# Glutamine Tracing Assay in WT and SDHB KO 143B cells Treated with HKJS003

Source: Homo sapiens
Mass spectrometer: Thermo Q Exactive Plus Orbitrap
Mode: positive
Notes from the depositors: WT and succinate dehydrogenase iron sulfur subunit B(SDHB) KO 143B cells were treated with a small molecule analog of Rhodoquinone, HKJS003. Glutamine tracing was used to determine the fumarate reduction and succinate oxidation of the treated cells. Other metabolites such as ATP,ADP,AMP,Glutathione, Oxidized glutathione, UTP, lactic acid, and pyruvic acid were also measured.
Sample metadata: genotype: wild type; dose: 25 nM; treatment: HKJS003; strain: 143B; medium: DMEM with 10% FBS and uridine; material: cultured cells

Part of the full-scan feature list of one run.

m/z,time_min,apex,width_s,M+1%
79.953,2.04,5.9e4,9,-
85.399,2.04,5.7e4,7,-
87.623,2.04,5.5e4,6,-
421.317,2.07,3.2e5,9,-
742.575,2.07,2.9e5,14,40
87.511,2.07,2.5e5,13,-
81.506,2.07,2.1e5,9,-
710.551,2.07,2.0e5,14,39
113.060,2.07,1.6e5,19,-
79.841,2.07,1.5e5,14,-
770.567,2.07,1.5e5,14,54
81.393,2.07,1.2e5,14,-
87.398,2.07,1.2e5,16,-
391.342,2.07,9.8e4,6,-
84.284,2.07,9.7e4,14,-
728.522,2.07,9.3e4,14,-
212.118,2.07,8.7e4,76,-
81.617,2.07,7.9e4,12,-
86.952,2.07,7.8e4,12,-
436.400,2.07,7.8e4,7,-
682.520,2.07,7.6e4,6,-
82.732,2.07,7.3e4,13,-
78.280,2.07,6.7e4,9,-
85.846,2.07,4.7e4,7,-
84.621,2.09,3.1e5,14,-
246.152,2.09,1.9e5,9,-
800.616,2.09,1.8e5,16,51
84.508,2.09,1.5e5,17,-
84.732,2.09,1.2e5,16,-
798.598,2.09,1.2e5,16,-
404.207,2.09,1.1e5,9,-
664.528,2.09,8.1e4,14,-
83.067,2.09,7.9e4,17,-
676.455,2.09,7.8e4,7,-
78.504,2.09,6.5e4,9,-
811.668,2.09,6.0e4,16,-
82.952,2.09,5.1e4,7,-
331.227,2.12,2.7e5,10,-
171.138,2.12,1.8e5,9,-
387.180,2.12,1.7e5,10,-
432.238,2.12,1.6e5,10,-
159.065,2.12,1.3e5,9,-
739.579,2.12,1.2e5,12,-
313.216,2.12,1.1e5,10,-
345.275,2.12,1.1e5,6,-
707.590,2.12,9.8e4,16,-
243.183,2.12,9.0e4,10,-
236.113,2.12,8.3e4,6,-
203.143,2.12,7.3e4,10,-
406.295,2.12,7.0e4,7,-
294.228,2.12,6.7e4,6,-
758.222,2.14,3.6e5,48,66
373.237,2.14,1.8e5,12,-
733.591,2.14,1.1e5,16,-
634.481,2.14,8.2e4,7,-
78.286,2.14,4.6e4,9,-
225.149,2.14,4.3e4,9,-
675.544,2.16,3.3e5,12,42
367.132,2.16,3.0e5,9,-
343.227,2.16,2.4e5,13,-
361.237,2.16,2.2e5,13,26
424.306,2.16,1.6e5,9,-
78.175,2.16,1.1e5,14,-
98.985,2.16,1.1e5,14,-
524.299,2.16,9.7e4,10,-
172.170,2.16,9.2e4,14,-
550.351,2.16,7.9e4,9,-
436.306,2.16,7.8e4,7,-
97.065,2.16,5.8e4,30,-
325.216,2.16,4.8e4,9,-
228.196,2.19,3.3e5,22,22
183.078,2.19,1.8e5,9,-
689.559,2.19,1.5e5,12,-
482.325,2.19,1.4e5,13,-
119.086,2.19,6.3e4,33,-
272.131,2.21,3.8e5,9,-
269.165,2.21,3.7e5,10,17
123.081,2.21,1.3e5,22,-
95.086,2.21,8.6e4,46,-
369.352,2.21,7.9e4,32,-
776.643,2.21,7.5e4,26,-
494.361,2.21,5.5e4,12,-
762.219,2.21,4.6e4,17,-
800.651,2.21,4.3e4,14,-
408.195,2.24,1.6e5,9,-
426.358,2.24,1.4e5,10,-
832.240,2.24,1.4e5,71,77
436.355,2.24,1.4e5,9,-
480.308,2.24,1.2e5,13,-
284.222,2.24,1.2e5,7,-
550.387,2.24,1.1e5,12,-
438.298,2.24,7.9e4,12,-
111.081,2.24,7.1e4,14,-
400.244,2.24,7.1e4,22,-
546.355,2.24,6.8e4,9,-
506.361,2.24,6.4e4,6,-
454.317,2.24,5.8e4,7,-
142.032,2.24,5.7e4,6,-
536.374,2.24,5.5e4,97,-
434.339,2.26,3.1e5,10,23
480.345,2.26,2.4e5,10,32
317.189,2.26,2.1e5,7,-
373.062,2.26,1.9e5,7,-
400.342,2.26,1.9e5,10,-
233.154,2.26,1.7e5,17,-
307.111,2.26,1.6e5,7,-
544.340,2.26,1.3e5,10,39
251.185,2.26,1.2e5,9,-
189.069,2.26,1.2e5,6,-
510.357,2.26,1.2e5,10,-
466.330,2.26,9.1e4,16,-
366.148,2.26,9.0e4,6,-
454.292,2.26,7.9e4,6,-
238.180,2.26,7.5e4,13,-
508.342,2.26,7.1e4,12,-
258.116,2.26,6.1e4,12,-
508.376,2.28,3.0e5,12,29
251.164,2.28,2.3e5,16,-
813.684,2.28,1.9e5,22,45
520.336,2.28,1.3e5,13,-
500.353,2.28,1.1e5,9,-
422.174,2.28,9.8e4,9,-
288.290,2.28,9.6e4,16,-
220.170,2.28,8.7e4,17,-
761.221,2.28,8.3e4,43,-
281.175,2.28,6.8e4,12,-
398.327,2.28,4.7e4,7,-
494.324,2.31,3.1e5,10,-
518.322,2.31,9.9e4,7,-
408.324,2.31,7.7e4,9,-
216.196,2.31,7.4e4,7,-
272.107,2.31,5.8e4,10,-
353.048,2.31,5.3e4,6,-
264.125,2.31,5.2e4,77,-
371.327,2.33,1.4e5,9,-
230.248,2.33,9.8e4,6,-
372.310,2.33,8.2e4,6,-
314.233,2.33,7.8e4,9,-
564.359,2.33,6.7e4,6,-
121.101,2.33,4.8e4,79,-
180.102,2.36,2.9e5,9,-
468.309,2.36,2.2e5,10,-
760.221,2.36,1.8e5,54,-
476.307,2.36,1.7e5,10,-
218.154,2.36,1.6e5,12,-
120.081,2.36,1.5e5,12,-
303.174,2.36,9.0e4,6,-
289.249,2.38,1.4e5,7,-
274.274,2.38,1.1e5,12,-
287.081,2.38,8.4e4,7,-
186.004,2.38,3.7e4,134,-
249.149,2.38,3.1e4,9,-
432.280,2.40,2.2e5,9,-
298.274,2.40,1.3e5,13,-
240.232,2.40,1.1e5,7,-
193.144,2.40,6.7e4,6,-
190.090,2.40,6.0e4,6,-
198.185,2.40,5.9e4,17,-
388.254,2.43,3.0e5,9,-
188.143,2.43,1.3e5,16,-
164.074,2.43,1.3e5,9,-
246.243,2.43,9.2e4,10,-
190.032,2.43,8.5e4,12,-
272.258,2.43,7.1e4,16,-
286.274,2.43,6.0e4,10,-
265.112,2.43,5.5e4,6,-
344.228,2.45,3.7e5,7,-
245.186,2.45,8.6e4,7,-
907.260,2.45,6.3e4,67,-
230.175,2.45,5.0e4,12,-
468.390,2.45,4.7e4,150,-
185.117,2.45,4.2e4,68,-
198.113,2.45,4.0e4,7,-
138.055,2.45,3.3e4,15,-
219.113,2.48,3.1e5,7,-
202.086,2.48,2.6e5,9,-
834.240,2.48,9.7e4,60,-
327.201,2.48,8.5e4,7,-
316.285,2.48,5.6e4,7,-
533.443,2.48,4.1e4,20,-
97.040,2.48,4.0e4,15,-
300.202,2.50,3.8e5,6,-
283.175,2.50,3.1e5,6,-
196.097,2.50,2.1e5,7,-
275.142,2.50,1.7e5,4,-
573.238,2.50,1.7e5,6,-
284.197,2.50,1.7e5,17,-
184.061,2.50,1.2e5,6,-
231.170,2.50,1.2e5,6,-
265.130,2.50,7.8e4,7,-
302.196,2.50,5.9e4,7,-
210.113,2.50,4.6e4,47,-
163.123,2.50,4.5e4,12,-
261.121,2.50,3.7e4,6,-
239.139,2.53,3.0e5,13,19
256.175,2.53,1.9e5,6,-
528.181,2.53,1.7e5,6,-
302.305,2.53,1.3e5,13,-
186.113,2.53,1.0e5,15,-
222.112,2.53,6.0e4,12,-
